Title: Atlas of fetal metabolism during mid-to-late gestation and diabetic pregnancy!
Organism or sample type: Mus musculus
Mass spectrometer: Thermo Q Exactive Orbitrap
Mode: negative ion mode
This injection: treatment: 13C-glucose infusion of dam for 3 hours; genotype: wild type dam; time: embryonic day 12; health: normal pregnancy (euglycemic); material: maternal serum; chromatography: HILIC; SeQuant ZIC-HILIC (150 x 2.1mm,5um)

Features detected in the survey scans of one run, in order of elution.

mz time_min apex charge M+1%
369.1505 12.12 2.0e4 - -
475.1332 12.12 2.0e4 - -
615.0926 12.12 2.0e4 - -
285.0150 12.12 1.9e4 - -
143.0809 12.12 1.9e4 - -
188.0916 12.12 1.9e4 - -
377.1604 12.12 1.8e4 - -
587.2345 12.12 1.6e4 - -
504.9838 12.12 1.6e4 - -
146.0443 12.12 1.6e4 - -
325.1605 12.12 1.6e4 - -
553.1008 12.12 1.6e4 - -
595.0926 12.12 1.5e4 - -
511.1185 12.12 1.5e4 - -
141.0654 12.12 1.4e4 - -
203.0556 12.12 1.3e4 - -
535.1257 12.12 1.3e4 - -
429.1581 12.12 1.3e4 - -
145.0783 12.18 9.1e4 - -
145.1031 12.18 5.8e4 - -
427.0063 12.18 5.5e4 - -
195.9043 12.18 5.0e4 - -
356.8965 12.18 3.3e4 - -
201.0631 12.18 3.3e4 - -
166.0499 12.18 3.2e4 - -
118.0493 12.18 2.8e4 - -
435.1219 12.18 2.5e4 - -
397.0389 12.18 2.4e4 - -
459.1404 12.18 1.6e4 - -
344.0618 12.18 1.6e4 - -
196.9018 12.18 1.4e4 - -
428.9947 12.18 1.3e4 - -
301.0641 12.24 2.1e4 - -
379.0408 12.24 1.8e4 - -
145.0722 12.24 1.4e4 - -
182.8986 12.29 7.4e4 - -
466.9987 12.29 2.7e4 - -
338.8851 12.29 1.9e4 - -
448.9876 12.29 1.4e4 - -
204.9118 12.34 4.3e4 - -
200.9406 12.34 2.6e4 - -
260.9088 12.34 2.3e4 - -
360.8674 12.34 1.7e4 - -
336.8677 12.34 1.3e4 - -
228.9306 12.40 3.5e4 - -
224.9144 12.40 2.8e4 - -
290.0280 12.40 1.3e4 - -
341.1902 12.46 8.1e4 1 14
363.1723 12.46 1.6e4 - -
337.0258 12.46 1.6e4 - -
362.1464 12.51 4.8e4 - -
182.9456 12.51 2.8e4 - -
182.9798 12.51 2.6e4 - -
475.0117 12.51 1.6e4 - -
293.0621 12.57 1.6e5 1 10
384.1906 12.57 1.1e5 1 18
173.0769 12.57 8.1e4 - -
373.0642 12.57 8.1e4 1 17
301.0493 12.57 7.7e4 - -
211.0588 12.57 7.1e4 - -
176.1131 12.57 3.3e4 - -
489.1547 12.57 3.1e4 - -
485.0238 12.57 2.8e4 - -
182.9977 12.57 2.7e4 - -
347.0679 12.57 2.3e4 - -
104.9985 12.57 2.3e4 - -
569.1575 12.57 1.6e4 - -
435.1676 12.57 1.6e4 - -
309.0358 12.57 1.5e4 - -
126.0544 12.57 1.4e4 - -
196.0819 12.57 1.2e4 - -
521.3251 12.63 4.4e5 1 29
271.0802 12.63 1.8e5 1 10
391.1784 12.63 1.6e5 1 17
174.1005 12.63 1.5e5 - -
178.0583 12.63 1.3e5 1 10
543.3071 12.63 1.3e5 1 29
257.0856 12.63 1.2e5 1 11
445.1912 12.63 1.0e5 1 17
182.9558 12.63 9.2e4 - -
695.4365 12.63 8.7e4 1 42
156.0762 12.63 7.3e4 - -
565.2889 12.63 7.0e4 1 33
451.0413 12.63 5.7e4 1 23
467.1728 12.63 5.7e4 - -
385.1703 12.63 5.7e4 - -
355.0538 12.63 5.2e4 - -
619.3018 12.63 4.4e4 - -
251.0930 12.63 4.1e4 - -
717.4182 12.63 3.8e4 - -
475.1600 12.63 3.6e4 - -
583.3254 12.63 3.2e4 - -
184.8939 12.63 3.1e4 - -
558.3009 12.63 3.1e4 - -
407.1518 12.63 2.8e4 - -
407.0469 12.63 2.4e4 - -
329.0699 12.63 2.3e4 - -
372.0680 12.63 2.2e4 - -
580.2827 12.63 2.1e4 - -
182.9270 12.63 1.9e4 - -
273.0598 12.63 1.9e4 - -
587.2706 12.63 1.9e4 - -
547.1752 12.63 1.8e4 - -
417.0281 12.63 1.8e4 - -
184.9681 12.63 1.7e4 - -
529.1641 12.63 1.7e4 - -
321.0835 12.63 1.6e4 - -
511.1356 12.63 1.3e4 - -
235.0776 12.68 1.8e5 1 9
279.0675 12.68 1.1e5 1 12
173.1626 12.68 5.9e4 - -
354.5171 12.68 4.9e4 - -
173.1090 12.68 3.4e4 - -
377.0356 12.68 3.3e4 - -
455.0126 12.68 3.2e4 - -
295.0413 12.68 2.8e4 - -
251.0517 12.68 2.4e4 - -
395.0459 12.68 2.2e4 - -
317.0232 12.68 1.9e4 - -
371.0387 12.68 1.4e4 - -
173.1162 12.68 1.3e4 - -
473.0226 12.68 1.3e4 - -
887.3025 12.74 3.1e5 2 88
182.9887 12.74 1.0e5 - -
182.9543 12.74 9.5e4 - -
182.9379 12.74 7.8e4 - -
591.1988 12.74 6.3e4 3 85
443.1472 12.74 4.8e4 2 57
443.3981 12.74 4.3e4 - -
354.3166 12.74 3.6e4 - -
184.9879 12.74 3.5e4 - -
184.9512 12.74 3.1e4 - -
354.7174 12.74 3.0e4 - -
173.0444 12.74 2.9e4 - -
476.9942 12.74 2.2e4 - -
354.9189 12.74 1.7e4 - -
453.0293 12.74 1.4e4 - -
98.5911 12.74 1.3e4 - -
94.9914 12.79 1.4e5 - -
898.2935 12.79 3.0e4 2 98
272.8821 12.85 3.5e4 - -
200.9495 12.85 1.5e4 - -
317.8725 12.91 4.6e4 - -
160.9680 12.91 2.8e4 - -
440.8702 12.91 1.5e4 - -
164.9824 12.96 4.5e4 - -
199.9524 12.96 2.6e4 - -
196.9744 12.96 2.5e4 - -
186.9640 12.96 2.1e4 - -
137.9896 12.96 1.5e4 - -
114.9314 13.02 2.1e5 - -
94.9914 13.02 1.6e5 - -
209.1005 13.02 1.2e5 - -
134.9175 13.02 8.3e4 - -
174.9103 13.02 4.1e4 - -
286.9014 13.02 3.3e4 - -
113.9350 13.02 3.2e4 - -
249.0933 13.02 3.0e4 - -
259.9196 13.02 2.8e4 - -
307.0780 13.02 2.3e4 - -
277.9302 13.02 2.3e4 - -
111.9278 13.02 2.2e4 - -
285.0958 13.02 1.9e4 - -
278.9274 13.02 1.4e4 - -
236.9091 13.02 1.4e4 - -
324.9086 13.02 1.4e4 - -
398.2062 13.02 1.3e4 - -
232.8948 13.02 1.2e4 - -
198.9528 13.08 2.2e5 - -
163.9859 13.08 2.5e4 - -
264.9422 13.08 2.1e4 - -
293.0831 13.08 1.7e4 - -
241.9638 13.08 1.5e4 - -
315.0648 13.08 1.5e4 - -
192.0740 13.08 1.4e4 - -
182.9353 13.14 1.1e5 - -
182.9866 13.14 7.3e4 - -
242.9601 13.14 3.1e4 - -
302.9269 13.14 2.2e4 - -
94.9687 13.14 1.8e4 - -
260.9167 13.14 1.7e4 - -
138.9859 13.20 4.4e4 - -
260.9280 13.20 3.7e4 - -
258.9199 13.26 1.5e5 - -
276.9306 13.26 1.3e5 - -
182.8961 13.26 9.6e4 - -
257.9236 13.26 4.2e4 - -
275.9341 13.26 3.8e4 - -
280.9018 13.26 3.6e4 - -
380.9040 13.26 2.6e4 - -
378.8781 13.26 1.8e4 - -
182.9819 13.26 1.7e4 - -
379.9074 13.26 1.5e4 - -
298.9123 13.31 1.7e5 1 16
220.9349 13.31 1.2e5 - -
197.9564 13.31 6.0e4 - -
297.9160 13.31 4.6e4 - -
398.8710 13.31 2.9e4 - -
360.8673 13.31 1.9e4 - -
402.8854 13.31 1.5e4 - -
